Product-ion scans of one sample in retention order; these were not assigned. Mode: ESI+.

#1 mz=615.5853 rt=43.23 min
peak_list <- data.frame(masses = c(606.8984, 598.4316, 597.4944, 559.3805, 607.5681, 444.5445, 570.5610, 334.3422, 560.3496, 318.2937, 580.6003, 489.3424, 555.4617, 411.2046, 541.4989, 523.7980, 503.3967, 571.6473, 573.4491, 585.7473, 194.1088, 290.1945, 362.2956, 490.7274, 335.2867, 481.5300, 399.9109, 484.3167),
  heights = c(999, 780, 504, 433, 370, 255, 193, 184, 164, 160, 150, 136, 118, 112, 99, 98, 96, 94, 90, 89, 86, 86, 80, 79, 77, 77, 76, 67))

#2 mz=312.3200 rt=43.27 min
peak_list <- data.frame(masses = c(295.2642, 277.2520, 294.2649, 276.2736, 275.2634),
  heights = c(999, 511, 120, 74, 39))

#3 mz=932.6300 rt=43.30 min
peak_list <- data.frame(masses = c(915.6483, 623.5034, 562.4877, 785.5269, 622.1874, 875.0660, 871.8508, 594.0990, 875.8218, 923.2948, 621.4437, 747.5433, 700.7852, 897.4330, 910.5439, 702.4620, 756.7775, 677.4924, 655.3434, 581.0049, 807.1394, 676.8582, 888.7404, 546.7551, 361.3286, 832.7875, 673.6221, 631.7567),
  heights = c(999, 394, 304, 301, 285, 256, 249, 207, 204, 202, 201, 180, 178, 163, 163, 149, 146, 135, 106, 106, 92, 90, 89, 84, 71, 56, 56, 51))

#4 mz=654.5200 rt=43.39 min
peak_list <- data.frame(masses = c(637.4426, 311.2751, 598.2554, 599.2504),
  heights = c(999, 324, 190, 49))

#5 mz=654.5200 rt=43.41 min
peak_list <- data.frame(masses = c(637.5587, 311.3040, 598.2856, 636.8959, 599.3165, 597.2613),
  heights = c(999, 376, 170, 87, 56, 32))

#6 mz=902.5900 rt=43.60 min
peak_list <- data.frame(masses = c(603.6201, 621.3349, 885.5015, 884.7810, 519.4139, 860.6141, 311.2712, 867.8500, 750.4681, 515.1973, 620.5706, 309.2065, 436.3134, 709.0995, 867.1101, 883.0276, 650.6349, 708.1802, 629.5228, 842.5968, 756.6293, 245.1272, 830.5499, 530.9528, 817.8438, 319.1438, 886.1400, 559.4939),
  heights = c(999, 248, 132, 132, 125, 106, 106, 101, 97, 88, 76, 75, 70, 69, 69, 69, 69, 61, 59, 54, 54, 50, 50, 47, 47, 46, 43, 41))

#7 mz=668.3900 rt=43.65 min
peak_list <- data.frame(masses = c(623.3216, 511.1947, 510.1927, 567.2580, 622.3181, 612.2985, 354.1946, 311.2977, 353.1900, 455.1328, 280.1205, 336.1815, 584.2681, 337.1866, 279.1158, 566.2542, 272.2087),
  heights = c(999, 251, 182, 106, 106, 68, 58, 58, 50, 46, 41, 37, 35, 34, 34, 33, 31))

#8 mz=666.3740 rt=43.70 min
peak_list <- data.frame(masses = c(621.3151, 509.1893, 565.2523, 335.1797, 279.1167, 453.1268, 271.2077, 433.1577, 223.0535, 215.1448),
  heights = c(999, 434, 147, 110, 102, 85, 77, 65, 41, 34))

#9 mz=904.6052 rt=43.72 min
peak_list <- data.frame(masses = c(887.8495, 621.5598, 605.1882, 605.8672, 868.5366, 886.5940, 648.3658, 595.6235, 869.8149, 441.3725, 737.7130, 734.8615, 628.3918, 848.5311, 593.0693, 603.5933, 253.2843, 701.7809, 270.7953, 607.8773, 321.1674, 563.6874, 259.1083),
  heights = c(999, 153, 122, 100, 79, 77, 60, 53, 51, 51, 46, 44, 44, 43, 41, 40, 39, 38, 34, 31, 31, 30, 30))

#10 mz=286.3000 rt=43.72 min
peak_list <- data.frame(masses = c(286.3037, 102.0922, 103.0954),
  heights = c(999, 19, 11))

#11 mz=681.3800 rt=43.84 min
peak_list <- data.frame(masses = c(622.2991, 636.3422, 310.0999, 663.7155, 311.1859, 621.3192, 372.2907, 658.4300, 625.3207, 360.9869, 664.6645, 661.3193, 623.5464, 586.1965, 618.6440, 649.6891, 338.1225, 600.6121, 312.3524, 654.6225, 342.3915, 351.3266, 646.3562, 535.6046, 417.9150, 647.0836, 591.3606, 155.9473),
  heights = c(999, 441, 282, 244, 202, 193, 186, 145, 140, 139, 115, 101, 101, 87, 84, 77, 69, 68, 67, 67, 64, 63, 62, 61, 60, 57, 56, 55))

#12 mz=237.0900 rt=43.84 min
peak_list <- data.frame(masses = c(195.0377, 116.9690, 134.9796, 152.9904),
  heights = c(999, 695, 121, 33))

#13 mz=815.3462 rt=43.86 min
peak_list <- data.frame(masses = c(195.0374, 116.9689, 184.0746, 311.2964, 117.0555, 312.3001, 185.0792),
  heights = c(999, 277, 243, 201, 69, 43, 38))

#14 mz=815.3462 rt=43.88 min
peak_list <- data.frame(masses = c(194.9533, 311.2531, 797.7307, 184.0537, 630.6311, 312.3458, 686.2474, 757.4423, 798.5337, 515.4764, 756.5214),
  heights = c(999, 228, 92, 68, 47, 46, 41, 36, 34, 33, 31))

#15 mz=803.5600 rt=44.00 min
peak_list <- data.frame(masses = c(219.1460, 786.4056, 220.1174, 203.1469, 221.2512, 730.3457, 747.3278, 784.9868, 562.3147, 203.9820, 754.5205, 674.2854, 722.6226),
  heights = c(999, 664, 626, 127, 104, 86, 53, 47, 44, 35, 33, 33, 32))

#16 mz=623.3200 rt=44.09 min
peak_list <- data.frame(masses = c(623.3228, 434.1611, 433.1581, 435.1636, 147.1181, 244.9996, 378.0979, 377.0949, 148.1214, 295.1120, 190.1687, 296.1152, 189.1651, 379.0991, 566.2535, 321.0304, 246.0026, 510.1964, 322.0352, 223.0544, 240.0526),
  heights = c(999, 215, 121, 107, 31, 25, 24, 21, 17, 14, 12, 11, 10, 9, 8, 7, 7, 7, 7, 7, 6))

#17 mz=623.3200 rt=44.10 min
peak_list <- data.frame(masses = c(434.1607, 567.2770, 433.1470, 417.1562, 566.2916, 511.1778, 510.1750, 435.1346, 378.1465, 509.1866, 377.1017, 272.1685, 454.1214, 336.2720, 352.1727, 565.6293, 271.1800, 335.1927, 337.2267, 361.1655, 296.0512, 242.1709, 279.0837, 321.0031, 295.1360, 280.1774, 273.1695, 216.1706),
  heights = c(999, 909, 616, 382, 377, 345, 277, 254, 113, 110, 103, 100, 97, 87, 87, 74, 68, 63, 61, 54, 53, 53, 52, 51, 50, 50, 46, 43))

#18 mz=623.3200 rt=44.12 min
peak_list <- data.frame(masses = c(434.2168, 567.3384, 433.1898, 566.3583, 417.1951, 511.2433, 510.2771, 435.2104, 378.1255, 377.1607, 337.1945, 336.2249, 272.2633, 271.1751, 454.2082, 361.1178, 273.2190, 280.1657, 279.2311, 321.0568, 509.2791, 352.2195, 335.2200, 242.2571, 215.1934, 239.0537, 295.1476, 296.1410),
  heights = c(999, 993, 652, 453, 422, 390, 356, 286, 125, 111, 104, 94, 89, 89, 88, 85, 73, 71, 68, 67, 67, 64, 61, 59, 51, 50, 50, 48))

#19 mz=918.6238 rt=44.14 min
peak_list <- data.frame(masses = c(621.3392, 637.4471, 901.7023, 311.3165, 829.7578, 700.6934, 709.2832, 198.2085, 852.7244),
  heights = c(999, 375, 73, 37, 37, 31, 31, 31, 30))

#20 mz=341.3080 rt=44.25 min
peak_list <- data.frame(masses = c(285.2640, 267.2522, 97.1229, 95.0667, 109.0918, 81.0857, 123.0898, 111.0794, 83.1093, 265.2446, 323.3328, 137.0551, 249.2814, 85.0905, 151.1227, 125.0424, 247.2090, 283.2184, 165.1468, 99.1329),
  heights = c(999, 451, 339, 291, 260, 218, 210, 178, 175, 147, 146, 143, 132, 98, 88, 44, 41, 38, 37, 32))

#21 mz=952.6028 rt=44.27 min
peak_list <- data.frame(masses = c(935.3696, 874.2844, 330.2472, 752.6124, 643.4671, 847.6523, 651.6014, 882.7965, 764.3987, 655.5978, 932.9576, 675.7333, 685.9785, 817.0753, 674.1382, 796.4727, 565.4927, 889.8596, 550.2583, 934.5062, 642.5731, 936.2679, 863.2665),
  heights = c(999, 828, 822, 766, 757, 741, 701, 650, 643, 629, 608, 572, 561, 548, 540, 516, 512, 507, 382, 375, 313, 279, 268))

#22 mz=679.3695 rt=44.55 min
peak_list <- data.frame(masses = c(671.5385, 422.4273, 635.3324, 623.7759, 661.3824, 662.6484, 565.3463, 603.3999, 451.4799, 371.3405, 507.6688, 573.1524, 599.4709, 574.4755, 639.4410, 370.1935, 184.0816, 312.2646, 617.7751),
  heights = c(999, 982, 839, 795, 773, 709, 599, 466, 455, 442, 423, 368, 313, 302, 273, 235, 190, 165, 118))

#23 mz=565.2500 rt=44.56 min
peak_list <- data.frame(masses = c(509.2483, 335.1851, 271.1755, 453.1297, 279.0873, 241.1812, 215.1189),
  heights = c(999, 167, 104, 80, 77, 48, 47))

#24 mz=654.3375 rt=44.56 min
peak_list <- data.frame(masses = c(311.2968, 598.2283, 542.1649, 133.0872, 597.2273, 541.1636, 409.0663, 329.0989, 581.2454, 410.0645),
  heights = c(999, 418, 195, 61, 57, 50, 47, 35, 31, 30))

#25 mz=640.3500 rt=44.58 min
peak_list <- data.frame(masses = c(584.2549, 311.2964, 528.1932, 583.2534, 434.1566, 331.1339, 527.1892, 332.1336, 433.1560, 339.0258, 388.1993, 387.1954, 395.0921, 503.6794, 183.2191, 359.9259, 207.1492, 161.8359, 487.8171, 105.9348, 439.7605, 509.0330),
  heights = c(999, 421, 296, 247, 207, 185, 147, 142, 140, 105, 96, 90, 86, 77, 73, 72, 69, 67, 60, 59, 59, 58))

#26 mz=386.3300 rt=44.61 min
peak_list <- data.frame(masses = c(311.0858, 326.1847, 368.3403, 317.3511, 277.1413, 109.1014, 334.9317, 206.1928, 97.9651, 225.2010, 116.8941),
  heights = c(999, 477, 92, 59, 56, 55, 55, 50, 48, 45, 45))

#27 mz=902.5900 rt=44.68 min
peak_list <- data.frame(masses = c(603.6682, 884.6655, 683.5138, 886.0070, 609.0398, 540.4204, 621.4692, 846.5209, 754.8728, 872.2128, 810.2898, 777.7078, 337.2018, 578.6082, 468.3809, 629.6995, 829.1310, 519.2998, 311.3721, 782.6638, 733.3157, 784.6453, 620.3779, 792.7255, 856.7340, 820.7821, 242.1273, 858.4885),
  heights = c(999, 194, 184, 152, 151, 132, 123, 120, 118, 102, 102, 84, 81, 77, 71, 67, 67, 66, 65, 65, 65, 62, 62, 58, 57, 55, 53, 50))

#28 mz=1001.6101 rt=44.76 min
peak_list <- data.frame(masses = c(643.4634, 828.5913, 677.6212, 946.4393, 881.0337, 526.1653, 291.2075, 969.8911, 703.4366, 675.5189, 567.2256, 431.0192, 561.5383, 456.5068, 698.3790, 772.8608, 540.2388, 733.4816, 744.6846, 957.6146, 938.7014, 824.8618, 350.2056, 959.0198, 885.9426, 872.1068, 572.5001, 700.7286),
  heights = c(999, 184, 182, 168, 164, 155, 152, 132, 130, 113, 113, 110, 103, 100, 99, 99, 98, 97, 95, 90, 89, 87, 85, 84, 83, 76, 73, 71))

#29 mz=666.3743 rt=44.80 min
peak_list <- data.frame(masses = c(621.3155, 509.1895, 565.2527, 335.1799, 279.1166, 453.1267, 271.2078, 433.1578, 223.0536, 215.1451),
  heights = c(999, 409, 145, 110, 101, 85, 78, 55, 45, 35))

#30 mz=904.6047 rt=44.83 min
peak_list <- data.frame(masses = c(887.7372, 762.6726, 857.9042, 638.3669, 621.6136, 710.9023, 580.1143, 698.2852, 759.4119, 617.1178, 686.7031, 786.3607, 773.4128, 831.7765, 260.9501, 820.0732, 844.3782, 633.9000, 868.9822, 517.4575, 626.6233, 843.1274, 369.0716, 846.5670, 630.4404, 473.2964),
  heights = c(999, 403, 386, 369, 364, 340, 323, 308, 291, 280, 273, 273, 251, 234, 228, 216, 215, 181, 177, 150, 135, 132, 126, 124, 102, 87))

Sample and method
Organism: Mus musculus
Mass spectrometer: LTQ Orbitrap Velos
Preparation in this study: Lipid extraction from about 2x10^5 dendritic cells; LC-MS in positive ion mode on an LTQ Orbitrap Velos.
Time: 0 h
Material: dendritic cells
Treatment: untreated
Method: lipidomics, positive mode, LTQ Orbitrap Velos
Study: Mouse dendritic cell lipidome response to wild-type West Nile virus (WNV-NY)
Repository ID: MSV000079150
